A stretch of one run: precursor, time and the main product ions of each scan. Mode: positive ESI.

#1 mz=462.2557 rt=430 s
103.0793:2
334.2339:2
354.2253:3
426.2218:2
444.2470:60
444.5433:2
445.2468:21
446.2437:3
460.2982:16
462.2565:100

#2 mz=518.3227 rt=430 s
213.9762:23
255.2324:100
256.2498:31
283.2653:24
450.2599:72
460.2761:21
510.0027:22
516.3157:44
516.3705:23
518.3237:62

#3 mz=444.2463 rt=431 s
140.0391:13
205.0388:7
214.1655:10
230.1832:8
244.1268:11
290.1426:8
324.3261:8
380.2896:7
425.1629:7
444.2446:100

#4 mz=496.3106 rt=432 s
177.1195:20
188.0893:14
191.1814:18
255.2329:100
256.2356:19
257.2409:15
444.2487:18
479.3896:15
493.3119:15
496.3120:95

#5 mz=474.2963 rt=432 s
95.0841:6
103.0772:25
111.0794:6
211.2061:14
255.2324:100
255.2781:11
256.2334:21
383.2836:7
462.2563:9
474.2995:70

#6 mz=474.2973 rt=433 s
107.0862:16
245.0669:14
255.2322:33
444.2399:29
462.2728:18
471.3344:15
472.2497:13
472.3376:13
472.7573:13
474.2961:100

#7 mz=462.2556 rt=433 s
95.0882:3
255.2308:7
283.2632:10
425.3469:4
426.3397:5
444.2451:55
444.4451:5
445.2444:10
446.2388:6
462.2554:100

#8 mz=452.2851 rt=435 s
89.0595:3
133.0852:5
141.0858:4
211.2029:3
239.1469:27
255.2335:6
387.1862:3
397.1357:3
435.8435:3
450.2643:100

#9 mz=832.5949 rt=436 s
162.0176:19
255.2324:89
256.2355:27
311.2891:6
324.3390:8
428.2803:83
429.2899:41
430.2710:6
830.1571:6
832.5964:100

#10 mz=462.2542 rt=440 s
138.1269:8
283.2654:7
399.2569:9
444.2437:57
445.2506:26
446.2399:7
459.3419:10
460.2937:7
460.3637:15
462.2547:100

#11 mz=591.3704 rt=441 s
129.1333:3
240.8688:3
283.2657:26
284.2637:7
462.2485:4
587.3107:3
588.3700:5
588.8966:8
589.4255:14
591.3724:100

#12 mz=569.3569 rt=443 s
266.2220:13
270.2507:11
283.2613:24
284.2620:14
376.2153:11
377.2315:11
411.1408:12
436.3305:12
450.2598:12
569.3629:100

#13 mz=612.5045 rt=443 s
163.1345:15
217.1810:29
223.1200:13
255.2297:100
289.2399:21
361.2943:30
375.8004:11
433.3542:15
595.4723:54
596.4776:28

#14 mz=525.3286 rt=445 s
111.1233:27
216.8682:24
269.2489:30
280.9327:18
283.2664:58
425.3496:21
433.9411:19
458.8480:34
504.2832:18
525.3287:100

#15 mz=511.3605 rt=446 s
302.1521:10
306.6855:9
347.2296:10
444.7827:9
445.2264:10
482.9239:7
498.3208:7
499.0011:8
507.5218:12
511.3631:100

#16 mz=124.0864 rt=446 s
123.0897:24
124.0388:10
124.0872:100
124.2014:2

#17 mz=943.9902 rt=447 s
177.1088:11
206.9475:11
211.0543:11
549.2886:10
659.2853:10
860.6544:12
905.0847:11
940.6210:35
941.6287:12
943.9930:100

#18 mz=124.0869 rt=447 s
123.0551:13
123.0883:22
124.0591:9
124.0861:100

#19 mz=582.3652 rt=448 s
183.0814:10
229.1953:8
298.1744:8
309.2783:26
310.2855:10
313.1637:7
360.7243:8
419.2144:7
579.3576:7
582.3664:100

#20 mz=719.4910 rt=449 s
207.1033:5
253.1391:4
277.2079:4
373.2180:4
526.4926:6
716.4454:5
716.9610:8
717.4261:7
717.4737:10
719.4932:100

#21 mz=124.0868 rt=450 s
105.0012:5
124.0868:100

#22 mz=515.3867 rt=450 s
133.1454:10
171.1165:8
175.1005:11
261.1188:8
262.1020:10
309.2839:10
497.3449:10
512.3607:13
513.3648:14
515.3927:100

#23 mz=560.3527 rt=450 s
108.0851:13
163.1161:14
224.9261:12
239.0957:11
309.2745:52
324.7011:12
377.2208:15
507.6971:15
558.1915:13
560.3550:100

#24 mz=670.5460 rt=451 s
131.1073:21
145.1228:16
203.1649:10
217.1756:10
275.2220:32
283.2656:13
293.2338:22
653.5258:77
654.5209:41
670.5494:100

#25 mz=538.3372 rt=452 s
93.0689:29
201.9151:25
218.0948:25
293.1451:29
309.2753:81
461.2959:20
509.7778:20
526.4799:21
536.3301:20
538.3347:100

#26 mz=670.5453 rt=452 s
131.1063:36
145.1225:7
149.1143:12
203.1646:29
275.2197:17
347.2763:27
419.3413:8
653.5233:68
654.5195:28
670.5468:100

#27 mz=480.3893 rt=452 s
133.0836:3
253.1624:5
255.2324:100
255.2774:6
256.2349:29
257.2360:5
299.2699:2
309.2968:2
463.3621:5
480.3927:34

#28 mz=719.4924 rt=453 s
91.0558:4
125.0958:3
265.2584:3
310.2834:2
482.2520:2
498.2838:2
512.0288:3
541.3772:2
633.8792:4
719.4923:100

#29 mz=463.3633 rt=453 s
227.2327:6
255.2353:100
256.2347:16
258.1745:6
275.1412:8
359.2371:7
395.2803:5
444.2313:6
444.2547:7
446.8392:6

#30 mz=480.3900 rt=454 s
206.0899:10
221.0201:10
255.2300:100
256.2407:7
339.2042:8
412.9572:8
441.2691:7
444.2477:9
477.3272:12
480.3887:20

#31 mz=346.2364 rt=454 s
209.1331:6
217.0796:7
255.1184:7
265.1765:13
293.2031:10
306.1011:6
309.1923:7
310.2054:12
311.7180:8
346.2387:100

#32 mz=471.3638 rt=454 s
199.0990:7
235.1516:7
279.1747:8
332.8698:7
370.3107:8
419.2346:5
441.0310:6
469.2907:11
469.3542:20
471.3673:100

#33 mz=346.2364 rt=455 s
173.1002:14
201.0806:13
202.1250:12
265.1721:20
269.2473:14
291.1383:11
310.2055:29
310.7103:39
344.1965:11
346.2385:100

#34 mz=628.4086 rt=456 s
97.0653:25
133.0833:36
167.1062:30
220.1894:28
227.2192:32
255.2478:25
283.2675:43
295.1922:27
473.7618:27
628.4059:100

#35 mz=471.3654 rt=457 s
156.0165:98
157.1217:88
187.0636:59
187.0949:80
212.9202:81
235.1298:89
261.0567:73
312.3097:100
397.2352:67
453.3371:87

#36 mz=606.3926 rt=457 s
89.0597:14
166.1241:19
241.1468:15
283.1768:15
350.2140:17
478.2411:16
603.4825:15
604.3902:23
604.4389:28
606.3920:100

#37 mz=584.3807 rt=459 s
179.0916:41
193.1210:36
229.1488:35
268.1751:43
311.2918:42
377.7290:45
437.2410:37
547.0317:40
569.5356:35
584.3741:100

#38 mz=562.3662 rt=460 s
133.0865:35
213.1704:18
297.2780:17
361.8376:17
376.1927:19
430.8073:18
519.2092:28
559.8901:19
560.1274:23
562.3633:100

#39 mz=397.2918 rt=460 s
121.0265:7
125.0951:6
142.1184:6
149.0264:7
158.9960:9
233.1191:8
354.2837:7
359.2719:7
395.2711:6
397.2924:100

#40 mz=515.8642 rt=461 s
85.0992:78
144.0796:85
157.1216:88
286.1004:75
299.1047:86
384.7385:79
404.2452:94
495.3429:78
505.3741:73
513.3727:100

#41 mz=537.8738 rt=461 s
133.0811:53
144.0752:61
175.1358:57
255.2396:46
261.1519:64
269.2408:54
417.2436:100
464.7201:51
465.3123:46
535.3223:68

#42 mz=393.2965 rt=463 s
161.0302:7
178.9243:4
367.2079:10
377.1943:5
393.2967:100

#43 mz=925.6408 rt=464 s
238.9545:4
250.9089:5
321.9292:4
565.9685:8
677.9866:8
789.9807:11
922.0132:100
923.0118:53
924.0159:7
925.6415:77

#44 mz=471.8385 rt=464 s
85.1007:52
89.0582:100
133.0866:76
137.1332:52
141.1664:86
210.1222:56
298.1695:66
351.6961:74
399.9917:52
469.3559:59

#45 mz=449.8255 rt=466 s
131.0736:58
133.0851:100
141.1608:50
254.1501:84
329.6920:50
394.2035:54
401.1585:68
431.2846:52
433.3268:52
439.2732:50

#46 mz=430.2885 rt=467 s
89.0601:22
191.1281:17
233.0637:11
327.1938:5
404.7509:16
409.9845:13
424.7307:14
430.2877:100

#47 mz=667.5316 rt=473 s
145.1234:77
163.1340:25
217.1806:75
235.1950:33
289.2378:56
311.2930:100
344.2905:24
361.2945:30
665.4424:32
667.5255:82

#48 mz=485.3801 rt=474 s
97.0641:18
109.1107:14
209.1218:16
282.0197:20
296.8670:22
320.9866:12
331.2566:15
442.7725:13
466.3288:18
485.3790:100

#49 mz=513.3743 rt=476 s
85.1024:12
170.0151:8
177.1258:9
241.1445:8
301.9012:10
306.8839:12
391.3336:12
487.2014:10
511.3659:13
513.3728:100

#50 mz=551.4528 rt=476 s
89.0690:40
177.1094:71
184.1044:38
309.2869:40
311.2950:100
312.2982:49
327.2073:59
335.2915:39
549.5149:46
551.4446:69

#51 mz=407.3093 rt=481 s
90.9769:87
137.0051:64
140.0412:83
279.2211:24
329.2170:64
371.2272:47
405.0757:100

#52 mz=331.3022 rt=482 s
89.0617:16
98.1042:13
127.0924:22
147.0810:15
149.0620:13
162.9189:15
194.9754:13
201.0779:20
329.1963:18
331.3044:100

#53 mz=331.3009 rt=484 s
79.0313:4
95.0176:19
101.0415:21
118.0732:7
169.1381:9
222.8808:16
313.2908:19
314.2927:18
331.3022:100

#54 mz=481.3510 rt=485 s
164.1126:7
239.2307:12
271.1186:6
278.8743:6
299.0403:13
343.2634:7
440.1427:7
465.3721:7
479.3268:12
481.3537:100

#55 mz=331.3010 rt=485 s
131.0851:16
147.0796:16
202.1620:16
284.8143:18
306.9107:15
313.2890:19
331.3001:100

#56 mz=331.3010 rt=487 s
95.0155:43
109.0994:17
262.0755:27
284.8265:33
293.0440:25
298.9832:7
313.2833:20
329.2046:6
329.3458:12
331.2979:100

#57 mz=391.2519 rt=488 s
162.9410:39
202.1116:57
213.0146:48
276.1541:43
310.1890:56
357.8069:48
361.1442:56
364.1667:40
389.2870:53
391.2494:100

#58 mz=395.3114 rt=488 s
89.0594:8
189.0239:7
217.1991:6
234.0624:7
277.0187:6
339.1742:8
365.1576:7
393.1475:7
393.2974:16
395.3107:100

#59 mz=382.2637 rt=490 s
215.0984:30
249.2083:24
321.2785:20
336.9102:22
344.7964:30
352.8233:26
364.3222:18
375.0910:23
380.3190:19
382.2686:100

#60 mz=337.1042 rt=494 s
191.1590:14
199.0198:17
239.0318:17
337.1039:100

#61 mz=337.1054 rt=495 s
107.0773:12
184.8861:13
253.1275:3
256.2531:3
290.8537:15
299.1431:11
308.9349:4
337.1085:100

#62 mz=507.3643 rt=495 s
85.1028:11
111.9895:9
141.1604:6
196.0907:11
199.9995:7
203.1619:8
213.1566:10
484.2582:9
505.3853:8
507.3643:100

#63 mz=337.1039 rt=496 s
200.9291:12
238.9026:6
271.8764:9
276.9138:12
318.8527:8
335.1928:8
335.2168:5
335.2962:16
337.1057:100

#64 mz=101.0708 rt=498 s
101.0699:100

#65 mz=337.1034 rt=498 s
177.0071:9
184.8849:6
224.9572:9
240.8814:9
266.1924:16
302.8024:9
335.1764:15
337.1044:100

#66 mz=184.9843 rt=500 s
179.9805:100

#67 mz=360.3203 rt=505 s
156.9641:32
184.8941:21
185.8768:54
242.8446:16
335.2598:24
360.3184:100

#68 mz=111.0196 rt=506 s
108.5195:100

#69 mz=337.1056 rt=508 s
105.0663:14
111.0782:10
135.1169:9
184.8859:7
211.2039:13
292.8474:11
304.3119:6
311.8760:8
335.1662:8
337.1028:100

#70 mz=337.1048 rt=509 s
163.1534:18
190.9011:15
210.1832:12
252.1946:17
303.2986:18
321.3237:11
337.1019:100

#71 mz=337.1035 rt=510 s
97.0618:6
128.0892:15
151.0978:14
219.2088:13
263.1942:3
270.8484:12
319.2186:7
337.1078:100

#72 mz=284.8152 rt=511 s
112.1202:24
149.1360:30
163.1595:21
220.8604:26
226.0515:22
233.9093:21
240.8513:24
261.8966:57
268.0249:23
279.8989:100

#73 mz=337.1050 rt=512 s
179.1020:17
190.9015:16
197.9737:17
212.2156:23
235.1223:13
262.8396:16
288.8648:14
308.8868:9
337.1047:100

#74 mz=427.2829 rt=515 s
107.0841:58
219.0477:70
233.1529:60
253.1329:77
263.9984:51
310.1946:79
324.3190:88
346.1689:59
408.1068:55
425.3573:100

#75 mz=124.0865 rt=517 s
123.0545:6
123.0921:18
123.9657:5
124.0637:5
124.0879:100

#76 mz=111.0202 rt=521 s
88.0021:68
106.0183:100

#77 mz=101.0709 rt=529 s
100.0728:12
101.0722:100

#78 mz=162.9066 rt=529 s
117.9590:87
118.0728:100
121.0241:75
162.9057:85

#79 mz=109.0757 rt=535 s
109.0758:99
109.0913:100
109.3502:21

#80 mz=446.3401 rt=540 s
95.0455:22
145.1228:21
149.0197:20
163.1371:30
217.1828:20
329.2265:34
361.2988:23
387.2672:19
399.2878:27
401.2889:100

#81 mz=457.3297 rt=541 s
249.1428:11
302.1420:18
304.1915:14
307.8497:9
331.2455:16
353.2376:9
403.2295:9
454.9599:11
455.1844:12
457.3293:100

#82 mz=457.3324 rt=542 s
80.9497:14
208.9033:20
294.2394:19
310.3169:14
327.2138:18
377.8217:14
387.2706:13
399.2240:16
435.7662:14
457.3273:100

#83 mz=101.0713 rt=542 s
100.9479:21
101.0723:100
101.1065:15
101.2165:4

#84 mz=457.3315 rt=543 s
101.0617:23
218.1932:32
278.9546:18
290.8252:24
311.2243:16
330.2318:11
387.2670:22
408.7643:12
457.3294:100

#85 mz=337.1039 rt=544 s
99.0802:49
137.1377:88
153.1240:100
158.9671:61
164.8845:37
234.8836:58
254.1094:77
273.2607:57
291.1597:71
321.3222:56

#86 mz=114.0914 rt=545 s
113.0703:17
114.0661:16
114.0906:100

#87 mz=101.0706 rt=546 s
100.6122:8
101.0701:100
101.3057:5
101.4969:9

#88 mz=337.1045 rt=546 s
162.9087:11
168.1190:9
190.9018:12
234.1023:11
272.2929:3
301.1042:13
335.1902:12
337.1042:100

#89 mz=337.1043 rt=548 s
82.9462:18
242.8685:2
293.0286:12
293.2002:16
324.9086:4
335.2520:12
335.2887:16
337.1073:100

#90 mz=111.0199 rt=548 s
110.0699:100
111.0566:35
111.0686:42
111.0871:51

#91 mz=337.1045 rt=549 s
99.0863:23
107.0778:14
258.8745:17
277.2090:4
278.9223:12
291.1143:4
306.0568:14
321.1300:12
335.2940:10
337.1046:100

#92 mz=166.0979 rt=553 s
123.0780:18
125.0790:48
149.1036:13
166.0955:100

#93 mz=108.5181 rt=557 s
107.9675:63
108.0803:100

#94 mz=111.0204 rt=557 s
110.0796:39
110.1974:4
111.0643:100
111.0862:46

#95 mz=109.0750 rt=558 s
99.5101:11
109.0756:100

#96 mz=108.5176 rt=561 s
99.5149:100

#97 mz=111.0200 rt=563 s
110.0716:100
110.0977:38
111.0657:38

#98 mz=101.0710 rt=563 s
100.0742:10
100.1116:26
100.7429:2
101.0703:100

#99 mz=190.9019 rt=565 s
118.9676:16
133.9290:33
150.0645:42
150.1400:5
154.9343:39
166.9674:50
169.9480:40
175.0808:49
189.0746:26
190.9052:100

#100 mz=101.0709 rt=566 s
101.0692:100

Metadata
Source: Homo sapiens
Acquired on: maXis
This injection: clinical group: healthy; material: facial skin swab; extract: ethanol-water 1:1; method: C18 reverse phase, ESI positive, maXis
Title: Shiseido skin samples
